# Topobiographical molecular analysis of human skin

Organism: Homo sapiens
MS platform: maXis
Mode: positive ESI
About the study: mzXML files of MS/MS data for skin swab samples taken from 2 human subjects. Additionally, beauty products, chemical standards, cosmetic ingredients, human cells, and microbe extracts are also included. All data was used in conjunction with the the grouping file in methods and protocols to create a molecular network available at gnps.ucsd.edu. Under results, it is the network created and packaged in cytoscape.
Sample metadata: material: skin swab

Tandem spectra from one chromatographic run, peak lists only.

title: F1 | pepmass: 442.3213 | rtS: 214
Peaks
{117.0894, 55}
{129.0902, 100}
{133.1086, 73}
{143.1058, 60}
{145.0868, 68}
{147.1012, 58}
{161.1225, 62}
{175.1269, 78}
{217.0901, 65}
{231.0718, 75}
{233.0807, 65}
{246.1008, 60}
{269.0753, 60}
{273.1678, 75}
{320.0779, 68}
{412.1439, 60}
{425.1747, 62}
{425.2667, 93}
//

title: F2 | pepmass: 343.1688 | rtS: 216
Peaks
{105.0331, 37}
{107.0446, 7}
{109.0680, 7}
{119.0875, 7}
{137.0593, 11}
{143.1105, 6}
{161.0343, 6}
{163.0748, 100}
{164.0786, 10}
{184.1660, 9}
{189.1700, 7}
{291.1073, 6}
{301.0633, 6}
{305.1238, 7}
{310.2088, 6}
{325.1441, 7}
{341.1458, 6}
{341.2707, 7}
//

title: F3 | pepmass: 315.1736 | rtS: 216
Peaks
{78.0585, 5}
{103.0585, 6}
{104.8811, 6}
{105.0331, 40}
{106.0409, 6}
{107.0490, 65}
{111.0811, 5}
{130.0795, 5}
{133.0648, 24}
{149.0595, 100}
{150.0618, 13}
{177.0847, 5}
{191.1069, 9}
{211.0680, 6}
{214.0772, 11}
{218.1578, 5}
{225.1409, 7}
{296.1704, 6}
//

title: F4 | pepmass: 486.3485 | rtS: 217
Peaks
{92.0569, 18}
{96.0912, 20}
{103.0760, 87}
{117.0092, 22}
{117.0925, 35}
{129.0904, 100}
{133.0857, 39}
{147.1007, 96}
{172.9941, 20}
{173.1185, 59}
{177.1137, 34}
{191.1255, 43}
{235.1522, 31}
{291.0826, 18}
{314.1540, 20}
{436.3041, 22}
{469.2994, 66}
{470.2987, 33}
//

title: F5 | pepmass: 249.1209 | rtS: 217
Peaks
{103.0524, 69}
{104.0499, 97}
{105.0350, 66}
{106.0614, 83}
{135.1165, 83}
{143.1129, 100}
{144.0922, 66}
{147.0791, 76}
{149.0922, 66}
{150.0576, 76}
{167.1084, 76}
{171.1149, 100}
{179.9939, 93}
{193.0733, 72}
{208.1203, 90}
{227.1202, 79}
{229.1534, 69}
{229.2179, 72}
//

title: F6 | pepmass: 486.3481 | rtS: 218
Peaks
{103.0758, 55}
{117.0888, 28}
{129.0920, 100}
{133.0982, 20}
{147.1020, 83}
{161.1201, 37}
{173.1176, 62}
{187.1135, 21}
{217.1376, 40}
{224.0561, 21}
{248.3079, 23}
{261.1050, 27}
{265.1658, 23}
{279.1794, 26}
{295.0900, 21}
{326.1143, 21}
{469.3056, 42}
{484.2566, 26}
//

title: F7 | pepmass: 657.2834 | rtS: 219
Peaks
{131.0856, 8}
{133.0626, 9}
{143.0844, 12}
{149.0582, 9}
{153.0568, 7}
{181.0497, 100}
{182.0544, 14}
{199.0579, 16}
{241.0668, 7}
{315.1547, 7}
{321.1502, 10}
{322.1495, 7}
{325.0869, 7}
{340.1646, 7}
{343.0999, 43}
{344.1057, 13}
{363.1689, 8}
{640.2479, 6}
//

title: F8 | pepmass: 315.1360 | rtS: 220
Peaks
{105.0327, 13}
{120.0550, 4}
{121.0309, 5}
{123.0804, 4}
{130.1612, 4}
{149.0601, 100}
{150.0643, 29}
{155.1088, 4}
{165.0917, 4}
{183.1367, 4}
{223.1689, 4}
{241.1538, 4}
{253.1471, 4}
{263.1622, 4}
{266.0603, 4}
{291.1243, 4}
{297.1788, 5}
{307.1695, 4}
//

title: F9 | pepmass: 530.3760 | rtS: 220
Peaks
{101.0578, 41}
{103.0736, 77}
{107.0528, 48}
{134.0923, 48}
{147.1030, 100}
{168.1459, 45}
{177.1139, 46}
{186.0137, 43}
{193.0485, 45}
{199.0732, 43}
{215.0267, 45}
{317.9470, 43}
{318.1172, 43}
{446.1695, 48}
{478.3254, 43}
{499.5380, 45}
{513.2610, 48}
{513.3280, 55}
//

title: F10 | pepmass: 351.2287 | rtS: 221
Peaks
{101.0638, 41}
{105.0278, 34}
{122.0414, 34}
{179.0030, 52}
{187.0918, 37}
{209.1169, 42}
{209.1600, 37}
{229.0914, 35}
{231.1716, 32}
{247.0907, 34}
{291.1616, 32}
{317.2065, 37}
{324.9987, 38}
{327.1618, 37}
{333.2070, 34}
{333.3318, 38}
{349.1633, 51}
{349.1989, 100}
//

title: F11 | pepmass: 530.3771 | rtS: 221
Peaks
{103.0750, 100}
{105.0664, 26}
{115.0835, 24}
{129.0850, 53}
{173.1183, 35}
{177.1127, 25}
{181.0518, 41}
{186.1057, 24}
{197.0499, 31}
{218.0666, 28}
{261.1660, 27}
{369.2036, 25}
{419.0792, 25}
{453.2615, 24}
{479.3456, 25}
{509.1740, 26}
{513.3232, 86}
{527.3184, 34}
//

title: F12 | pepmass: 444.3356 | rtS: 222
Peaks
{103.0767, 44}
{105.0338, 19}
{131.1060, 69}
{133.0830, 24}
{147.1018, 100}
{148.1029, 25}
{149.0661, 21}
{175.1338, 66}
{177.1096, 31}
{221.1420, 31}
{239.1415, 22}
{326.1643, 20}
{385.2378, 28}
{386.2328, 31}
{394.1233, 20}
{427.2891, 36}
{434.2545, 20}
{442.2867, 27}
//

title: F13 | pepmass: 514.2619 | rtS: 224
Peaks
{101.0717, 10}
{111.0428, 12}
{155.0695, 22}
{156.0744, 11}
{173.0718, 14}
{175.0507, 13}
{217.1087, 19}
{218.1194, 8}
{219.0755, 40}
{261.1317, 20}
{281.1140, 36}
{323.1700, 20}
{370.7717, 8}
{459.2969, 16}
{497.2128, 100}
{498.2172, 11}
{499.2334, 10}
{512.1665, 9}
//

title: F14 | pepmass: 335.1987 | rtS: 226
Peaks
{105.0291, 50}
{110.0733, 32}
{147.0886, 33}
{149.0609, 68}
{150.0635, 100}
{151.0628, 33}
{167.0389, 38}
{201.0755, 38}
{222.0782, 30}
{239.0831, 33}
{249.0446, 30}
{250.0498, 32}
{257.1041, 32}
{267.1119, 32}
{277.1387, 32}
{301.1502, 35}
{317.2204, 38}
{333.1708, 68}
//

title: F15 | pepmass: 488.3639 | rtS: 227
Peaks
{103.0725, 69}
{103.0907, 38}
{108.0590, 41}
{117.0930, 41}
{137.0509, 46}
{147.0983, 100}
{199.0646, 48}
{217.0782, 39}
{262.2177, 44}
{337.1031, 62}
{371.1010, 39}
{419.1117, 39}
{426.2122, 46}
{453.2445, 39}
{471.3148, 44}
{473.2029, 59}
{485.3111, 39}
{486.3557, 43}
//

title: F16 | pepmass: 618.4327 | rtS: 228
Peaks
{129.0940, 88}
{147.0798, 53}
{147.1003, 62}
{150.1063, 37}
{184.1200, 54}
{202.0212, 37}
{212.1178, 37}
{259.1454, 46}
{305.1340, 43}
{307.1878, 54}
{321.2027, 50}
{357.6803, 38}
{365.1326, 45}
{367.2339, 39}
{442.2257, 39}
{457.2409, 38}
{509.9774, 38}
{601.3859, 100}
//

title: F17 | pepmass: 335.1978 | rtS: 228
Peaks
{105.0379, 37}
{117.0565, 42}
{127.0763, 86}
{149.0585, 70}
{150.0624, 100}
{168.1045, 39}
{173.0725, 42}
{173.0960, 46}
{176.0832, 35}
{207.0287, 58}
{207.1317, 35}
{234.1193, 44}
{241.0950, 51}
{255.0899, 39}
{275.1232, 37}
{314.6968, 47}
{333.1672, 79}
{333.2069, 63}
//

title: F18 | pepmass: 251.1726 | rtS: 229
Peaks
{115.9555, 84}
{117.0393, 72}
{127.0673, 66}
{127.1010, 62}
{129.0181, 69}
{155.1072, 62}
{166.9490, 69}
{177.1217, 62}
{191.1056, 91}
{191.1633, 75}
{196.1076, 75}
{203.1136, 69}
{227.0452, 62}
{227.1531, 100}
{231.1049, 72}
{233.1517, 78}
{241.0950, 72}
{249.1561, 69}
//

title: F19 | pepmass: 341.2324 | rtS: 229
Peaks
{99.0450, 5}
{105.0336, 31}
{146.0656, 5}
{163.0757, 100}
{163.1501, 5}
{164.0805, 14}
{167.0706, 7}
{177.1243, 9}
{191.1056, 8}
{192.1074, 5}
{223.0779, 10}
{223.1326, 8}
{236.1255, 5}
{243.1742, 6}
{254.1191, 5}
{265.0168, 7}
{267.2192, 6}
{339.1096, 14}
//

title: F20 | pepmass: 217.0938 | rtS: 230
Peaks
{77.9531, 47}
{105.0380, 43}
{111.1147, 43}
{124.0463, 43}
{135.1160, 60}
{153.0858, 45}
{153.1236, 85}
{154.1294, 55}
{160.9863, 43}
{165.0406, 45}
{173.0817, 100}
{181.1206, 53}
{181.1589, 60}
{185.1414, 47}
{197.0109, 62}
{199.1318, 85}
{200.0760, 45}
{201.1118, 51}
//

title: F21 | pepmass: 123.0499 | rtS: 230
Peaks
{105.0337, 100}
{106.0368, 18}
{121.1031, 19}
//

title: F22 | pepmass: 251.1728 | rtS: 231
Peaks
{105.0319, 34}
{120.0833, 34}
{123.0473, 41}
{123.1201, 49}
{133.1049, 42}
{136.0727, 36}
{160.9889, 100}
{179.0003, 37}
{193.1645, 32}
{203.0853, 41}
{215.0296, 36}
{231.1171, 39}
{233.1542, 36}
{235.1245, 34}
{239.0587, 36}
{249.1191, 46}
{249.1401, 49}
//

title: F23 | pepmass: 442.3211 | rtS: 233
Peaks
{103.0744, 63}
{117.0917, 9}
{131.1088, 13}
{147.1004, 100}
{155.0428, 9}
{161.1157, 16}
{177.1111, 10}
{191.1278, 14}
{201.0135, 9}
{221.0926, 9}
{233.0811, 14}
{235.1530, 11}
{239.1447, 11}
{251.1631, 13}
{325.1777, 10}
{424.1378, 9}
{425.7527, 10}
{440.2598, 11}
//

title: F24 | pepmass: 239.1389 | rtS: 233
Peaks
{105.0333, 57}
{106.0364, 4}
{123.0458, 3}
{163.0752, 100}
{164.0786, 16}
{165.0839, 3}
//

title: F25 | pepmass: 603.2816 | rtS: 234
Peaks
{138.0677, 8}
{143.0771, 6}
{151.0725, 6}
{260.2093, 7}
{261.1104, 28}
{262.1103, 10}
{287.1749, 6}
{297.2079, 7}
{326.1896, 7}
{343.1611, 7}
{365.1352, 100}
{366.1424, 26}
{367.1460, 11}
{442.2860, 6}
{522.6595, 7}
{554.3368, 6}
{601.2298, 6}
{601.2672, 8}
//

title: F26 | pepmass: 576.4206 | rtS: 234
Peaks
{95.0570, 8}
{114.0598, 7}
{133.0878, 8}
{134.0645, 7}
{194.0663, 8}
{261.1085, 29}
{262.1093, 12}
{273.1458, 8}
{295.1787, 9}
{333.0884, 8}
{337.1050, 100}
{338.1098, 28}
{363.2183, 8}
{365.1346, 34}
{366.1331, 15}
{470.8659, 8}
{519.7181, 8}
{574.3362, 11}
//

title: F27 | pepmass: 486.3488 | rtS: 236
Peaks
{95.0492, 21}
{103.0766, 100}
{117.0909, 37}
{124.0461, 22}
{147.1008, 45}
{150.0526, 24}
{155.0700, 37}
{175.1293, 37}
{183.0988, 24}
{191.1293, 24}
{212.9787, 27}
{218.1517, 21}
{251.1136, 25}
{295.1566, 22}
{443.2315, 26}
{469.1974, 22}
{477.9596, 22}
{484.2985, 25}
//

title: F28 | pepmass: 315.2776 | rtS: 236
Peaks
{105.0339, 18}
{106.0347, 8}
{107.0835, 5}
{149.0594, 66}
{150.0614, 10}
{161.9944, 4}
{185.0898, 7}
{206.1207, 5}
{212.1177, 4}
{212.2009, 100}
{213.2044, 31}
{255.0835, 4}
{255.1216, 5}
{262.2273, 4}
{269.1598, 5}
{279.1747, 4}
{308.1457, 5}
{313.1618, 5}
//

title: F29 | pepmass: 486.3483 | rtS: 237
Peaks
{103.0760, 56}
{123.0803, 21}
{147.0476, 21}
{147.1021, 100}
{158.0205, 21}
{163.0742, 37}
{175.0977, 21}
{184.0741, 25}
{191.1258, 46}
{261.0148, 21}
{261.1104, 56}
{279.1811, 44}
{296.0948, 21}
{321.1313, 23}
{367.2308, 25}
{438.7118, 25}
{467.7642, 23}
{469.3015, 24}
//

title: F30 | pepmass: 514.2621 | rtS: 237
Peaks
{147.0559, 14}
{155.0674, 14}
{156.0703, 12}
{201.0303, 10}
{212.0685, 9}
{217.1071, 23}
{219.0765, 42}
{259.1069, 10}
{261.1099, 9}
{281.1110, 39}
{282.1144, 12}
{323.0840, 17}
{323.1707, 16}
{393.1410, 9}
{435.1789, 11}
{436.1584, 9}
{497.2137, 100}
{498.2132, 23}
//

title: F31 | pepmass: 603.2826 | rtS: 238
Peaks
{87.0502, 3}
{105.0685, 4}
{251.0254, 3}
{261.1101, 18}
{262.1130, 3}
{339.9603, 3}
{365.1342, 100}
{366.0203, 3}
{366.1395, 18}
{367.1387, 5}
{381.2394, 3}
{432.1356, 4}
//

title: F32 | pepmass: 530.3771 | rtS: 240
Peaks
{103.0746, 94}
{107.0363, 39}
{163.0754, 85}
{177.1157, 100}
{191.1468, 36}
{215.0265, 49}
{221.1359, 54}
{239.1262, 57}
{243.1369, 36}
{261.0695, 38}
{261.1073, 99}
{265.1680, 57}
{289.1379, 96}
{311.0681, 39}
{311.1093, 38}
{322.1728, 40}
{455.2872, 40}
{527.2671, 38}
//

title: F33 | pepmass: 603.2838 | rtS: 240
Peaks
{143.0914, 3}
{147.1095, 3}
{159.0796, 4}
{261.1092, 21}
{275.0968, 3}
{363.2133, 4}
{365.1359, 100}
{365.1852, 4}
{366.1385, 15}
{392.2349, 3}
{600.0472, 4}
{601.2447, 8}
//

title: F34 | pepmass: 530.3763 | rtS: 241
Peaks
{103.0766, 98}
{107.0856, 60}
{124.0816, 76}
{131.0820, 55}
{133.0878, 57}
{149.1018, 64}
{167.9859, 60}
{191.1321, 93}
{233.0131, 67}
{236.1009, 60}
{261.1110, 57}
{279.1844, 100}
{290.2053, 57}
{301.1423, 57}
{358.0819, 81}
{390.1583, 60}
{519.2737, 57}
{527.2452, 74}
//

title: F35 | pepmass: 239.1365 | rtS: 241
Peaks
{105.0333, 66}
{106.0368, 7}
{123.0418, 8}
{140.0489, 3}
{146.0198, 5}
{155.0719, 8}
{159.0670, 3}
{163.0753, 100}
{164.0782, 27}
{198.0671, 3}
{215.0964, 3}
{216.0838, 3}
{218.0783, 3}
{219.1496, 6}
{227.0691, 4}
{229.0720, 3}
{237.0827, 11}
{237.1072, 4}
//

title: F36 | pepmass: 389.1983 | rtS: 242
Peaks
{100.0508, 27}
{127.0763, 64}
{155.0704, 100}
{157.0853, 34}
{173.0763, 74}
{189.1233, 28}
{199.0983, 31}
{214.1148, 28}
{215.1285, 30}
{217.1100, 35}
{236.0769, 64}
{259.1518, 43}
{267.1152, 31}
{329.1373, 28}
{345.1555, 41}
{356.1890, 30}
{356.2377, 30}
{386.2016, 31}
//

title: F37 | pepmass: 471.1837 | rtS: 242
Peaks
{95.0880, 66}
{107.0959, 58}
{145.0268, 53}
{153.0856, 71}
{155.0675, 53}
{163.0261, 58}
{195.9990, 58}
{207.1088, 63}
{244.0686, 63}
{263.1297, 55}
{288.0270, 61}
{327.1311, 66}
{352.1103, 84}
{374.0755, 61}
{376.0758, 100}
{394.1431, 68}
{400.1264, 63}
{436.2665, 58}
//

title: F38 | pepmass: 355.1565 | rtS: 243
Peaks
{145.0169, 4}
{155.0703, 9}
{163.0275, 5}
{214.0861, 4}
{236.0805, 100}
{238.0739, 6}
{258.1007, 5}
{261.1311, 3}
{273.0634, 11}
{291.0745, 8}
//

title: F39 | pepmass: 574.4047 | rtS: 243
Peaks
{119.0310, 8}
{141.1121, 15}
{147.1015, 15}
{169.0856, 9}
{179.0047, 13}
{197.0121, 13}
{216.0570, 9}
{244.0712, 14}
{261.1099, 90}
{262.1093, 11}
{275.1199, 9}
{335.1929, 13}
{337.1040, 100}
{337.2237, 9}
{338.1088, 13}
{340.0717, 36}
{358.0813, 11}
{416.6933, 9}
//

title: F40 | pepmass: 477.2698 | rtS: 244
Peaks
{105.0335, 44}
{106.0348, 5}
{117.0899, 22}
{118.0928, 4}
{122.0677, 4}
{131.0974, 4}
{139.0531, 4}
{142.1250, 4}
{163.0762, 100}
{164.0793, 11}
{187.0292, 4}
{238.9968, 4}
{239.1273, 57}
{240.1316, 13}
{261.1136, 6}
{310.1071, 4}
{475.1516, 4}
{475.2786, 4}
//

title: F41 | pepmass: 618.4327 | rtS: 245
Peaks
{103.0766, 100}
{110.9784, 32}
{147.1004, 49}
{155.0750, 34}
{195.1232, 34}
{209.1340, 39}
{229.9215, 34}
{233.0284, 32}
{235.0970, 30}
{281.1385, 33}
{361.9689, 39}
{395.2415, 37}
{543.3192, 37}
{564.6605, 42}
{569.2386, 32}
{577.5136, 34}
{599.5408, 54}
{611.3826, 33}
//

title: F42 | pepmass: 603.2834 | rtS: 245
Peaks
{122.0699, 3}
{133.0627, 3}
{161.7971, 3}
{209.0765, 4}
{219.1427, 3}
{231.0868, 3}
{243.1029, 3}
{261.1093, 37}
{262.1103, 7}
{333.8582, 3}
{356.2191, 3}
{365.1355, 100}
{366.1414, 13}
{601.2478, 3}
{603.2747, 5}
//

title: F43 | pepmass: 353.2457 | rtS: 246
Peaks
{109.1012, 16}
{145.0190, 26}
{155.0709, 20}
{156.0805, 15}
{163.0246, 27}
{209.1167, 15}
{211.0615, 15}
{220.0560, 15}
{247.0779, 15}
{259.1006, 18}
{273.0558, 16}
{289.1106, 100}
{300.0979, 15}
{322.1185, 76}
{323.1156, 15}
{333.1718, 17}
{337.1615, 22}
{341.0977, 15}
//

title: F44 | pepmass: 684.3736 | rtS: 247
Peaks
{111.0442, 46}
{155.0707, 100}
{173.0797, 63}
{217.1060, 69}
{261.1332, 26}
{323.1671, 28}
{353.2311, 56}
{354.2316, 30}
{390.1869, 23}
{433.2069, 81}
{434.2117, 44}
{451.2121, 32}
{539.2662, 25}
{561.2579, 30}
{649.3053, 71}
{650.3077, 23}
{667.3159, 43}
{668.3207, 26}
//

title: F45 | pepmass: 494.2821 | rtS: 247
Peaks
{111.0458, 7}
{113.0591, 5}
{125.0625, 7}
{137.0593, 9}
{138.0934, 5}
{155.0704, 20}
{174.0942, 5}
{195.0842, 5}
{259.0968, 7}
{261.1086, 10}
{389.1830, 7}
{390.1898, 6}
{433.2069, 6}
{473.9906, 5}
{477.2332, 100}
{478.2358, 36}
{479.2401, 12}
{492.2900, 7}
//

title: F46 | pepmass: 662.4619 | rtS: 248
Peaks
{111.0790, 64}
{135.0795, 77}
{155.0701, 69}
{159.0830, 64}
{182.9779, 64}
{191.0808, 69}
{193.1174, 100}
{219.1279, 67}
{221.1192, 80}
{291.7011, 77}
{304.1692, 74}
{337.8739, 67}
{440.2710, 72}
{494.6523, 69}
{566.5046, 67}
{567.3426, 64}
{607.0195, 74}
{632.9612, 82}
//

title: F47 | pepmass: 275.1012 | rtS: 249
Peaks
{103.0523, 63}
{107.0507, 63}
{110.0753, 63}
{136.0842, 58}
{141.1146, 61}
{149.1286, 61}
{153.1275, 68}
{163.1116, 100}
{173.0646, 58}
{181.1240, 58}
{188.1075, 58}
{209.0937, 63}
{213.9316, 68}
{217.0844, 71}
{239.1569, 61}
{254.1223, 74}
{258.2596, 61}
{273.1832, 61}
//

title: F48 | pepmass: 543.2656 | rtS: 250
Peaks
{101.0617, 34}
{141.0721, 34}
{225.1496, 32}
{225.7886, 30}
{231.1502, 34}
{233.0799, 33}
{261.1096, 40}
{279.0586, 34}
{283.1524, 30}
{337.1023, 46}
{352.7076, 29}
{375.6732, 30}
{396.1867, 29}
{445.2205, 32}
{497.1451, 33}
{498.4974, 100}
{507.4962, 71}
{510.0179, 29}
//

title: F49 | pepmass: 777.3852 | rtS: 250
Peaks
{105.0701, 100}
{129.0668, 68}
{139.0788, 54}
{157.0846, 46}
{173.0783, 77}
{175.1136, 54}
{189.1206, 41}
{209.1355, 46}
{219.1432, 62}
{268.1333, 51}
{374.2217, 45}
{393.7169, 53}
{433.2174, 40}
{540.6308, 47}
{543.2347, 45}
{676.8378, 47}
{689.2917, 53}
{774.3983, 53}
//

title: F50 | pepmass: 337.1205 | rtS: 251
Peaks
{91.0580, 31}
{97.0643, 38}
{146.0535, 34}
{149.0630, 69}
{168.9977, 31}
{173.0829, 27}
{177.1296, 30}
{196.1744, 32}
{204.1151, 31}
{208.1374, 30}
{210.1156, 30}
{233.1406, 32}
{251.0349, 29}
{255.1280, 44}
{274.1906, 38}
{311.1899, 34}
{314.0904, 36}
{335.2217, 100}
//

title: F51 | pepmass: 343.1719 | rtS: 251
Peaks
{105.0332, 49}
{106.0367, 7}
{118.0417, 6}
{119.0852, 8}
{123.0803, 8}
{131.0814, 6}
{153.0930, 7}
{161.0140, 7}
{163.0748, 100}
{164.0824, 10}
{165.0797, 13}
{251.1294, 7}
{267.1587, 8}
{291.1986, 7}
{297.0125, 7}
{307.2180, 7}
{328.2613, 7}
{341.0831, 7}
//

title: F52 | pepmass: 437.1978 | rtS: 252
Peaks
{115.0729, 14}
{122.0655, 13}
{145.0651, 14}
{145.1035, 13}
{146.0731, 12}
{207.1460, 15}
{231.1472, 12}
{234.0858, 12}
{235.1295, 26}
{244.1767, 12}
{268.0649, 12}
{309.0888, 13}
{317.1404, 33}
{377.1560, 100}
{393.0740, 13}
{418.2433, 15}
{421.2474, 12}
{435.2666, 32}
//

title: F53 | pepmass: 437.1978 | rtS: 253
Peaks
{133.0580, 12}
{148.1250, 11}
{185.0980, 12}
{200.1461, 12}
{235.1320, 40}
{245.1626, 12}
{246.1402, 13}
{275.1725, 12}
{312.1516, 13}
{317.1300, 32}
{319.1852, 12}
{320.1202, 14}
{377.1550, 100}
{396.1905, 12}
{401.2926, 12}
{416.2435, 28}
{435.2393, 28}
{435.2684, 34}
//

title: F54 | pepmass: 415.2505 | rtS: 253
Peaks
{121.0942, 20}
{125.0969, 49}
{126.0540, 19}
{151.1091, 19}
{171.1010, 73}
{189.1125, 33}
{190.1215, 20}
{201.0360, 17}
{220.0235, 17}
{224.0917, 17}
{227.1265, 100}
{228.1310, 20}
{283.1054, 17}
{287.1681, 18}
{336.2201, 17}
{340.1839, 17}
{363.2361, 28}
{397.2206, 49}
//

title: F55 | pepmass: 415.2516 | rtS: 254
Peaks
{97.1031, 12}
{98.1230, 14}
{105.0338, 12}
{121.1051, 12}
{125.0957, 44}
{126.1030, 13}
{133.1013, 12}
{171.1008, 99}
{189.1133, 65}
{227.1268, 100}
{228.1300, 14}
{275.1626, 12}
{310.1173, 12}
{393.8232, 13}
{397.2234, 35}
{398.2273, 21}
{399.2238, 16}
{413.1930, 12}
//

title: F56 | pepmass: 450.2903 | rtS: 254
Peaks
{97.1014, 11}
{187.0535, 8}
{209.0579, 8}
{210.0550, 7}
{223.1015, 7}
{227.0645, 7}
{227.1269, 73}
{233.0808, 8}
{234.0826, 7}
{245.1381, 100}
{246.1418, 23}
{317.1706, 10}
{397.2219, 25}
{398.2281, 8}
{415.2298, 81}
{416.2379, 22}
{417.2383, 9}
{433.2110, 8}
//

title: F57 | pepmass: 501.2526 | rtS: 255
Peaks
{99.0825, 7}
{133.0947, 7}
{178.1214, 8}
{203.1163, 7}
{261.1078, 100}
{262.1150, 15}
{265.1558, 8}
{286.0101, 7}
{296.1016, 7}
{343.2161, 7}
{360.6571, 7}
{463.3053, 7}
{463.3452, 8}
{467.2569, 12}
{487.0354, 7}
{498.1980, 10}
{498.2964, 10}
{499.2309, 8}
//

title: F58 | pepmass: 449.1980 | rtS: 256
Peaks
{121.0986, 45}
{141.0201, 45}
{185.0737, 53}
{227.1311, 76}
{233.0739, 90}
{245.1387, 67}
{262.1598, 55}
{263.1556, 49}
{277.1188, 47}
{279.1915, 67}
{300.1219, 59}
{309.1938, 51}
{320.1630, 57}
{351.2183, 49}
{415.2301, 100}
{433.2066, 57}
{441.7241, 51}
{447.2733, 57}
//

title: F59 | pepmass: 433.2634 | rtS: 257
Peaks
{125.0961, 7}
{171.1009, 8}
{189.1144, 4}
{227.1275, 72}
{228.1327, 10}
{245.1383, 45}
{246.1443, 5}
{397.2231, 20}
{398.2264, 6}
{415.2329, 100}
{416.2348, 22}
{417.2397, 4}
{433.2578, 4}
//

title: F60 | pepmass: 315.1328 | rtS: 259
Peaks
{98.0896, 7}
{98.9125, 7}
{105.0335, 48}
{107.0445, 6}
{108.9954, 6}
{149.0291, 7}
{149.0593, 100}
{150.0615, 21}
{152.1131, 8}
{165.0712, 7}
{171.1001, 18}
{172.0904, 7}
{201.1574, 7}
{227.0483, 7}
{253.0870, 7}
{261.1822, 7}
{296.1841, 7}
{313.2419, 7}
//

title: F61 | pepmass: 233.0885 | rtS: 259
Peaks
{111.0455, 44}
{111.0790, 29}
{130.0092, 29}
{151.0408, 28}
{155.0379, 34}
{160.9889, 23}
{191.0562, 33}
{199.1321, 29}
{204.0840, 33}
{207.0517, 26}
{207.1004, 32}
{211.1062, 35}
{214.1470, 23}
{217.1080, 100}
{218.1108, 23}
{219.1044, 23}
{221.0956, 29}
{231.0978, 28}
//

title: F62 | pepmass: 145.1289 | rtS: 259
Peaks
{88.0102, 14}
{97.0976, 13}
{99.0787, 12}
{101.9512, 12}
{103.0758, 100}
{104.0102, 8}
{104.0763, 14}
{109.1004, 25}
{115.0744, 28}
{117.0901, 38}
{122.0150, 12}
{127.1100, 17}
{142.0374, 13}
//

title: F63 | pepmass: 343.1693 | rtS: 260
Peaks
{105.0329, 100}
{106.0389, 12}
{107.0919, 9}
{155.1062, 9}
{163.0765, 99}
{181.1161, 8}
{183.0680, 10}
{201.0813, 8}
{205.1591, 9}
{209.1197, 9}
{219.0923, 16}
{269.0916, 9}
{271.2290, 10}
{292.2027, 9}
{293.2070, 21}
{309.1241, 9}
{324.6546, 8}
{327.1781, 12}
//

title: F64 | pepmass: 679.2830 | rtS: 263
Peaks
{93.0664, 11}
{133.1017, 16}
{157.1057, 11}
{175.1110, 13}
{183.1178, 11}
{229.0707, 11}
{337.1052, 64}
{338.1092, 24}
{339.1804, 15}
{349.1974, 11}
{365.1353, 100}
{366.1331, 24}
{367.1281, 15}
{416.2022, 11}
{473.2811, 11}
{537.5749, 11}
{558.6806, 11}
{598.3068, 12}
//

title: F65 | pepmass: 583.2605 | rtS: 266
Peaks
{133.0866, 82}
{144.0896, 59}
{155.0715, 57}
{181.0329, 57}
{210.1242, 57}
{221.1308, 53}
{227.0810, 53}
{235.0633, 55}
{237.1403, 55}
{267.1529, 92}
{281.0716, 55}
{320.0063, 53}
{365.1329, 63}
{366.1367, 63}
{393.7760, 55}
{525.5955, 61}
{581.3289, 100}
{581.3712, 71}
//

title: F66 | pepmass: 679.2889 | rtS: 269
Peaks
{106.0737, 8}
{147.0790, 7}
{161.0966, 9}
{187.1093, 7}
{216.1331, 7}
{249.1232, 7}
{279.8465, 8}
{335.1783, 8}
{337.1044, 35}
{338.1017, 20}
{339.1157, 7}
{365.1343, 100}
{366.1408, 16}
{530.3154, 7}
{576.6874, 7}
{607.5637, 8}
{628.3925, 7}
{677.3866, 7}
//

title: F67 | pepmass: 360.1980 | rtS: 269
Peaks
{99.0787, 6}
{105.0326, 40}
{106.0361, 5}
{113.0598, 5}
{162.8866, 5}
{163.0755, 100}
{164.0781, 18}
{174.0575, 5}
{187.9222, 6}
{209.1140, 5}
{267.1218, 6}
{327.1852, 5}
{336.0547, 8}
{339.6599, 6}
{340.1585, 6}
{342.2998, 5}
{343.1523, 25}
{344.1655, 7}
//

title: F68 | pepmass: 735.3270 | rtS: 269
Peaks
{105.0698, 80}
{125.0981, 56}
{159.0846, 56}
{195.1105, 84}
{219.1338, 56}
{236.1346, 58}
{250.1599, 58}
{254.1476, 60}
{337.1250, 68}
{421.2487, 90}
{447.2787, 68}
{483.5359, 66}
{493.2691, 58}
{516.1658, 58}
{553.3307, 72}
{691.2855, 100}
{692.3185, 60}
{733.3560, 90}
//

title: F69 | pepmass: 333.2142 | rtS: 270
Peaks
{105.0336, 32}
{111.0413, 5}
{123.1178, 5}
{129.0519, 5}
{133.1027, 5}
{137.1301, 5}
{149.0596, 100}
{150.0649, 15}
{153.1718, 5}
{159.0169, 6}
{175.1454, 5}
{207.0745, 6}
{208.1059, 5}
{223.0630, 5}
{260.0714, 5}
{278.2189, 5}
{299.1784, 7}
{331.2224, 5}
//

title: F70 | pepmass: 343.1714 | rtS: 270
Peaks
{92.0549, 5}
{104.9564, 5}
{105.0330, 49}
{106.0359, 6}
{115.0857, 5}
{145.1227, 5}
{163.0751, 100}
{164.0778, 19}
{181.1454, 5}
{195.1481, 5}
{203.0626, 5}
{215.1315, 6}
{225.0035, 5}
{227.2190, 6}
{241.0055, 5}
{297.2114, 6}
{324.8049, 5}
{327.2103, 6}
//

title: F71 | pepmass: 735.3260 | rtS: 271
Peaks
{111.0808, 60}
{131.0838, 66}
{183.1124, 56}
{205.1220, 60}
{326.2112, 58}
{337.2127, 56}
{343.7065, 56}
{382.2225, 56}
{386.2213, 68}
{386.8820, 58}
{420.7458, 56}
{513.9592, 60}
{533.3224, 100}
{541.3525, 56}
{598.3066, 62}
{609.5452, 58}
{648.9895, 70}
{673.5933, 56}
//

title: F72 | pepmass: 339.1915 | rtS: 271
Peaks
{144.9934, 4}
{149.0582, 4}
{150.9822, 4}
{151.1068, 5}
{159.0119, 4}
{162.0780, 5}
{163.0732, 4}
{164.1426, 5}
{165.0890, 4}
{208.1231, 4}
{249.1138, 4}
{262.1953, 5}
{288.1294, 4}
{297.0778, 4}
{301.1770, 4}
{337.1033, 100}
{337.1579, 4}
{337.2597, 4}
//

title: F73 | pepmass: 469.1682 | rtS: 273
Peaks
{126.0986, 48}
{139.1093, 48}
{142.0064, 52}
{159.0369, 52}
{160.9937, 48}
{167.0645, 50}
{183.1015, 48}
{189.0713, 52}
{195.1425, 57}
{199.1178, 52}
{201.1149, 48}
{233.0795, 50}
{237.1102, 50}
{245.0536, 48}
{250.1849, 52}
{313.1677, 50}
{435.2283, 50}
{467.2555, 100}
//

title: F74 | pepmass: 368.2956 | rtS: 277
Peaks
{124.0764, 8}
{136.1172, 10}
{151.1141, 8}
{163.0769, 10}
{171.0537, 8}
{177.1243, 10}
{181.1240, 9}
{211.1327, 10}
{225.0810, 10}
{269.1534, 9}
{273.1150, 9}
{283.1524, 10}
{331.2003, 9}
{339.2238, 8}
{350.2687, 100}
{351.2702, 19}
{360.1477, 9}
{366.1388, 88}
//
